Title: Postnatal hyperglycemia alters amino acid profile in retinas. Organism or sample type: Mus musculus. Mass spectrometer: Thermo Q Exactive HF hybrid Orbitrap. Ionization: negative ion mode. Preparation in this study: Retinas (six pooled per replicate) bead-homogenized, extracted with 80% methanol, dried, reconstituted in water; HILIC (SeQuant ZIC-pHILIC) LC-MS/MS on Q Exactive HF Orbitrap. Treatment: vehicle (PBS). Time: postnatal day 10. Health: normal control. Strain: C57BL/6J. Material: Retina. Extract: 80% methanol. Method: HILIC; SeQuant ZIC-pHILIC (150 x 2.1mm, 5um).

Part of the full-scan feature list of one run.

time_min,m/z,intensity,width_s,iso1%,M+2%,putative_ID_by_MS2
11.43,124.0319,1.1e6,9,-,-,
11.43,270.0763,8.1e5,14,9,5,
11.43,145.0288,2.6e5,21,-,-,
11.43,500.0546,2.3e5,6,-,-,
11.43,163.9989,2.3e5,27,-,-,
11.46,145.0607,3.1e7,18,5,1,
11.46,146.0577,1.8e5,16,-,-,
11.46,316.0341,1.7e5,21,-,-,
11.46,123.9559,1.6e5,18,-,-,
11.49,127.0500,7.7e5,19,8,-,
11.49,145.0297,2.6e5,18,-,-,
11.49,145.0930,1.9e5,16,-,-,
11.58,271.0602,7.2e5,10,8,6,
11.58,110.9841,4.0e5,12,-,-,
11.61,286.0599,2.3e5,15,-,-,
11.64,299.0551,2.5e5,11,13,-,
11.64,293.0423,1.6e5,12,-,-,
11.64,350.0726,1.6e5,12,20,-,
11.64,432.0873,1.6e5,11,-,-,
11.66,146.0446,8.2e7,14,5,1,
11.66,131.0450,2.0e6,16,4,-,
11.66,152.0586,9.4e5,14,-,-,
11.66,307.0731,6.0e5,13,6,-,
11.66,168.0268,5.1e5,13,5,-,
11.66,147.0417,2.5e5,14,-,-,
11.66,293.0988,1.7e5,10,-,-,
11.69,128.0341,3.4e6,16,4,-,
11.69,173.9977,6.6e5,10,7,-,
11.69,174.0800,4.2e5,10,9,-,
11.69,315.0808,1.9e5,11,-,-,
11.71,174.0396,8.0e7,19,7,1,
11.71,102.0548,6.1e6,19,3,-,
11.71,329.1116,1.7e6,11,10,2,
11.71,114.0185,4.2e5,26,6,-,
11.71,156.0292,2.2e5,19,-,-,
11.74,130.0498,2.2e6,15,5,4,
11.74,174.0818,6.4e5,11,6,-,
11.74,146.0771,6.4e5,13,6,-,
11.74,175.0371,2.2e5,17,-,-,
11.77,182.0577,3.7e6,14,5,1,
11.77,78.9578,1.2e6,14,-,-,
11.77,173.9986,6.0e5,17,-,-,
11.77,122.9841,5.8e5,15,-,-,
11.77,167.0343,2.9e5,11,-,-,
11.79,244.0586,1.1e7,14,6,1,
11.79,96.9684,5.2e6,14,-,-,
11.79,95.9606,6.6e5,14,-,-,
11.79,152.0107,4.6e5,14,-,-,
11.79,427.1249,1.7e5,10,15,-,
11.86,106.0399,4.3e5,7,-,-,
11.86,132.0557,4.2e5,12,-,-,
11.86,174.0801,3.3e5,10,-,-,
11.86,300.0486,2.3e5,31,11,-,
11.86,161.0445,2.0e5,20,-,-,
11.89,132.0012,5.4e5,12,-,-,
11.89,315.0960,4.4e5,13,10,-,
11.92,160.0604,9.5e5,13,5,-,
11.92,166.0281,3.4e5,13,-,-,
11.94,225.0986,9.8e5,14,9,-,
11.96,132.0288,5.9e7,16,4,1,
11.96,88.0392,3.3e6,15,2,1,
11.96,137.0394,1.8e6,15,-,-,
11.96,115.0025,5.8e5,16,-,-,
11.96,287.0494,3.5e5,12,11,-,
11.96,265.0674,1.7e5,14,11,22,
11.96,133.0261,1.6e5,16,-,-,
11.99,74.0235,3.1e6,17,2,-,
11.99,175.0238,1.2e6,17,6,-,
11.99,154.0111,3.6e5,15,-,-,
12.02,171.0053,3.2e6,14,3,9,
12.02,304.0436,7.5e5,10,6,4,
12.02,132.0017,4.9e5,12,5,-,
12.02,132.0566,4.8e5,14,4,-,
12.02,324.0569,2.1e5,15,14,-,
12.05,229.0112,1.1e6,15,5,1,
12.05,224.0227,3.5e5,11,7,-,
12.07,214.0478,2.5e6,14,5,1,
12.07,426.0220,5.4e5,15,9,-,
12.09,104.0341,3.1e6,13,3,11,
12.12,112.0392,2.6e6,17,5,-,
12.12,190.0171,2.3e6,17,-,-,
12.12,108.0412,1.8e5,13,-,-,
12.12,115.0429,1.7e5,9,16,-,
12.14,135.0287,1.3e6,24,-,-,
12.14,207.0138,4.4e5,24,6,-,
12.16,323.0282,6.7e5,13,11,2,
12.16,273.0378,5.8e5,18,7,2,
12.19,274.1041,4.2e6,14,11,1,
12.19,606.0747,3.5e6,15,17,4,
12.22,210.0277,1.7e6,13,4,1,
12.22,302.5331,5.8e5,16,19,-,
12.22,487.1001,5.6e5,15,14,3,
12.22,78.9579,2.9e5,21,-,-,
12.24,203.0665,8.2e5,15,7,1,
12.24,131.0814,2.7e5,13,-,-,
12.28,117.0181,2.9e6,13,4,1,
12.28,174.0874,6.9e5,15,-,-,
12.30,147.0287,7.7e6,20,5,1,
12.30,613.1403,4.1e5,13,24,5,
12.39,134.0460,2.2e5,20,4,-,
12.39,334.1253,1.7e5,13,13,-,
12.45,243.0270,1.8e5,14,6,-,
12.48,253.0495,3.1e5,14,7,5,
12.48,347.0395,1.8e5,14,10,-,
12.48,229.0824,1.7e5,14,9,-,
12.59,101.0232,3.3e5,19,3,-,
12.59,233.0773,2.7e5,14,9,-,
12.62,145.0131,8.3e5,14,5,-,
12.62,111.0076,3.3e5,24,4,-,
12.62,165.0394,2.3e5,54,-,-,
12.64,191.0188,4.6e6,26,6,1,
12.64,129.0181,2.4e6,31,4,1,
12.64,209.0294,1.8e6,27,5,-,
12.64,87.0076,1.2e6,26,2,-,
12.64,303.0125,1.6e5,11,-,-,
12.64,161.9927,1.6e5,15,-,-,
12.64,99.0076,1.6e5,32,-,-,
12.69,239.0338,6.5e5,13,6,3,
12.71,281.0305,1.4e6,11,4,1,
12.71,383.0466,3.2e5,12,13,3,
12.73,140.0105,2.2e7,16,2,1,
12.73,401.0570,5.1e5,12,13,3,
12.73,419.0677,3.8e5,9,13,3,
12.77,135.0287,7.2e5,19,4,-,
12.77,307.0069,6.6e5,11,6,2,
12.77,288.9964,5.7e5,12,6,2,
12.77,229.0113,3.1e5,24,-,-,
12.77,103.0025,2.1e5,15,-,-,
12.77,140.0402,1.7e5,16,-,-,
12.79,237.9882,2.5e6,12,2,2,
12.82,96.9854,3.5e5,6,-,-,
12.82,96.9509,2.9e5,5,-,-,
12.84,322.0442,3.9e5,15,10,-,
12.84,335.9654,2.1e5,12,-,-,
12.86,78.9578,5.9e6,21,-,-,
12.86,239.0160,2.1e5,16,-,-,
12.88,96.9683,3.2e7,22,0,1,
12.88,194.9456,1.0e7,14,0,1,
12.88,176.9349,2.9e6,14,-,-,
12.91,292.9231,2.7e6,12,1,3,
12.91,390.9003,3.8e5,15,-,-,
12.91,259.0220,2.2e5,14,6,-,
12.93,334.8794,1.7e5,43,-,-,
12.93,414.8457,1.6e5,15,8,-,
12.95,512.8228,2.5e5,14,6,-,
12.95,132.9841,2.0e5,8,-,-,
13.00,132.9857,5.9e5,7,-,-,
13.02,435.1188,4.1e5,13,16,5,
13.04,230.9905,8.4e5,17,5,2,
13.04,275.0213,5.6e5,9,8,-,
13.04,333.0590,3.0e5,15,12,-,
13.06,133.0128,7.9e7,16,4,1,
13.06,115.0024,5.8e6,15,3,1,
13.06,182.9959,4.0e5,16,4,5,
13.06,96.9592,2.8e5,5,-,-,
13.06,71.0126,2.6e5,13,-,-,
13.09,168.9897,2.8e5,16,-,-,
13.09,96.9509,2.7e5,13,-,-,
13.11,412.8820,1.7e5,28,-,-,
13.13,132.9861,3.0e5,9,9,-,
13.15,314.9051,1.9e5,38,-,-,
13.18,216.9277,2.3e5,57,-,-,
13.20,445.0529,7.9e5,13,10,2,
13.29,319.0431,2.2e5,16,10,-,
13.36,282.0199,4.0e5,15,4,-,
13.41,565.0478,7.3e6,15,16,3,Uridine diphosphate glucose; C15H24N2O17P2 [M-H]-
13.41,96.9591,5.3e5,31,-,-,
13.41,124.0063,2.1e5,11,-,-,
13.43,402.9946,4.7e5,14,10,-,
13.43,560.1407,2.2e5,12,21,5,
13.43,304.9818,1.7e5,17,8,-,
13.45,179.0551,5.4e6,15,6,1,
13.45,207.0138,3.7e6,16,6,1,
13.47,135.0286,7.5e6,18,4,1,
13.47,395.0636,4.3e5,12,13,3,
13.47,152.9852,2.1e5,14,-,-,
13.47,221.0595,1.9e5,14,7,5,
13.49,277.0326,1.0e6,14,7,2,
13.49,254.9129,4.8e5,32,-,-,
13.49,174.9460,3.8e5,36,-,-,
13.54,189.0508,3.7e5,12,6,2,
13.59,195.9913,4.8e5,12,3,4,
13.59,124.0062,3.3e5,17,-,-,
13.61,362.0505,2.2e6,15,10,1,
13.63,184.9848,2.3e5,14,4,-,
13.68,289.1151,1.8e5,13,10,-,
13.80,259.0221,2.7e5,18,7,3,
13.82,401.0599,2.7e6,17,11,2,
13.82,285.0725,1.0e6,14,12,-,
13.85,303.0831,8.7e6,15,12,1,
13.85,151.0370,5.3e5,13,12,-,
13.85,607.1746,4.5e5,10,25,5,
13.85,373.0651,1.8e5,16,11,-,
13.87,275.0882,3.7e6,15,10,1,
13.89,137.0395,2.0e5,12,-,-,
13.92,425.0806,2.1e6,15,12,8,
13.98,112.0505,1.9e5,328,-,-,
14.09,289.0675,6.5e5,11,10,2,
14.09,535.0847,1.6e5,15,37,-,
14.19,146.0448,2.4e5,14,5,-,
14.19,190.0348,1.7e5,11,7,-,
14.23,259.0221,3.3e5,14,6,2,
14.30,236.0229,1.5e6,13,7,4,
14.44,166.9741,2.1e5,14,-,-,
14.51,305.0684,9.2e5,15,22,-,
14.51,247.0567,2.6e5,13,-,-,
14.53,611.1450,1.9e6,15,21,6,
14.55,261.0725,4.5e5,12,9,2,
14.58,88.9868,1.2e6,16,2,1,
14.64,204.9982,3.7e5,12,5,1,
14.68,194.9354,2.3e5,8,-,-,
14.71,174.9364,3.4e5,24,-,-,
14.71,302.9660,2.1e5,9,6,-,
14.73,96.9759,3.6e5,9,-,-,
14.73,96.9412,2.0e5,7,-,-,
14.77,442.0168,2.6e5,20,10,-,
14.80,97.9582,2.0e5,16,-,-,
14.80,96.9420,1.7e5,8,-,-,
14.84,96.9588,3.1e7,17,0,5,
14.84,194.9265,2.0e7,16,0,9,
14.84,195.9259,2.7e5,16,-,-,
14.84,259.8390,2.0e5,14,-,-,
14.84,176.9159,2.0e5,16,-,-,
14.84,336.0157,1.8e5,16,8,5,
14.86,173.0081,3.1e6,16,5,-,
14.86,216.9086,1.1e6,20,-,-,
14.86,129.0181,7.9e5,17,5,-,
14.86,314.8766,2.5e5,13,-,-,
14.86,85.0283,2.4e5,17,4,-,
14.88,336.8586,2.0e5,17,-,-,
14.90,106.0398,5.1e5,14,4,-,
14.92,118.9408,4.4e5,25,-,-,
14.92,196.8844,1.7e5,15,-,-,
14.99,288.9868,5.5e5,7,5,4,
14.99,294.9930,3.3e5,18,5,3,
15.01,116.9273,4.4e5,31,-,-,
15.10,191.0187,2.2e7,36,7,1,
15.10,111.0076,8.2e5,31,4,-,
15.21,190.9718,1.7e5,15,-,-,
15.56,106.0399,2.2e5,13,3,-,
16.37,172.9570,5.8e5,71,-,-,
16.69,162.9591,1.7e5,80,-,-,
16.88,191.0189,5.0e6,29,6,-,
16.98,419.9874,1.7e5,14,14,-,
17.00,240.0509,7.9e5,16,10,1,
17.00,110.0235,4.0e5,15,-,-,
17.02,320.0618,3.0e7,16,12,2,
17.02,302.0515,4.8e6,16,11,2,
17.02,159.5264,2.1e6,14,11,-,
17.02,641.1324,1.4e6,11,22,6,
17.02,216.0507,5.6e5,14,8,1,
17.02,663.1146,3.9e5,14,23,7,
17.02,418.0296,2.8e5,12,12,5,
17.02,418.0390,2.2e5,16,13,3,
17.05,111.0076,2.8e5,25,5,-,
17.09,342.0438,7.3e5,22,11,2,
17.15,364.0260,2.3e5,26,10,-,
17.63,131.0815,2.1e5,25,-,-,
19.18,145.0971,3.5e6,20,6,-,
19.18,185.0899,1.7e5,27,5,2,
19.20,153.1114,2.2e5,20,-,-,
19.20,319.0632,1.6e5,24,5,7,
19.23,238.8912,1.7e5,21,-,-,
19.38,318.8578,2.0e5,18,-,-,
19.61,116.9274,2.1e5,41,-,-,
19.75,106.0399,2.3e5,19,-,-,
20.00,172.9570,8.0e5,350,0,6,
20.14,195.0856,2.5e5,27,6,-,
20.16,173.1034,2.0e6,27,6,-,
20.16,131.0815,1.7e5,24,-,-,
20.21,183.1118,4.5e5,27,-,-,
21.56,96.9589,1.9e5,164,-,-,
22.20,90.9702,2.3e5,564,-,-,
24.50,367.8817,4.2e5,40,-,-,
24.56,100.9843,1.3e7,33,0,-,
24.56,162.9589,6.7e6,21,-,-,
24.56,144.9743,4.2e6,33,2,1,
24.56,166.9562,3.6e6,24,2,1,
24.56,122.9663,3.5e6,24,1,1,
24.56,184.9671,2.8e6,25,-,-,
24.56,80.0106,1.3e6,25,2,-,
24.56,334.8959,9.0e5,27,3,6,
24.56,206.9491,5.1e5,21,-,-,
24.56,96.9871,4.2e5,24,-,-,
24.56,124.0004,2.0e5,20,-,-,
24.56,440.8603,1.9e5,42,-,-,
24.56,145.9824,1.8e5,20,4,-,
24.59,188.9384,3.7e6,21,2,1,
24.59,228.9312,3.5e6,20,2,1,
24.59,294.9032,1.2e6,23,-,-,
24.59,400.8676,9.6e5,40,5,-,
24.59,140.9770,7.0e5,25,1,-,
24.59,347.8855,4.7e5,41,-,-,
24.59,268.9241,4.4e5,19,3,2,
24.59,272.9214,3.9e5,20,4,3,
24.59,612.7968,2.0e5,39,11,3,
24.88,416.8418,1.6e5,10,5,4,
24.90,204.9125,5.3e5,16,2,5,
24.90,244.9053,2.4e5,13,-,-,
25.05,182.9304,5.9e5,41,2,7,
25.05,138.9404,5.0e5,34,-,-,
25.26,220.8865,9.8e5,46,-,-,
25.31,140.9777,2.5e5,13,-,-,
25.34,97.9826,2.9e5,34,-,-,
25.36,210.8811,1.7e5,25,-,-,
25.38,336.8172,2.7e6,24,3,28,
25.38,292.8274,1.6e6,24,-,-,
25.38,436.7734,1.1e6,21,5,37,
25.38,398.8176,1.0e6,24,5,29,
25.38,374.7730,8.3e5,22,4,34,
25.38,141.9725,6.7e5,33,2,-,
25.38,216.9151,6.3e5,26,-,-,
25.38,300.8594,4.3e5,25,-,-,
25.38,360.8618,3.6e5,26,6,-,
25.38,498.7743,3.0e5,18,8,-,
25.38,276.8533,2.8e5,36,-,-,
25.38,140.9778,2.7e5,8,-,-,
25.38,237.8640,2.6e5,24,-,-,
25.38,474.7295,2.5e5,17,-,-,
25.38,430.7395,2.3e5,21,-,-,
25.38,320.8432,1.9e5,38,-,-,
25.38,512.6854,1.7e5,20,-,-,
25.40,160.9482,1.5e7,36,-,-,
25.40,154.9144,2.8e6,31,1,13,
25.40,72.9685,1.8e6,36,-,-,
25.40,254.8713,3.3e5,22,3,22,
25.42,95.9845,4.3e6,36,-,-,
25.44,236.8606,1.2e7,26,-,-,
25.44,139.9743,1.0e7,33,-,-,
25.44,198.9044,8.7e6,29,2,15,
25.44,238.8587,2.5e6,26,-,-,
25.44,260.9053,2.1e6,29,4,14,
25.44,298.8612,2.0e6,25,-,-,
25.44,119.0005,4.7e5,29,-,-,
25.44,294.8254,4.3e5,22,3,13,
25.44,536.7301,3.1e5,21,7,43,
25.44,162.9525,1.6e5,36,-,-,
25.46,116.9583,1.9e7,39,1,7,
25.46,177.9305,8.4e5,28,-,-,
25.48,162.9464,1.1e6,36,2,-,
25.48,161.9516,3.0e5,34,-,-,
25.50,116.9357,1.8e5,11,-,-,
26.22,204.9126,2.2e5,43,4,7,
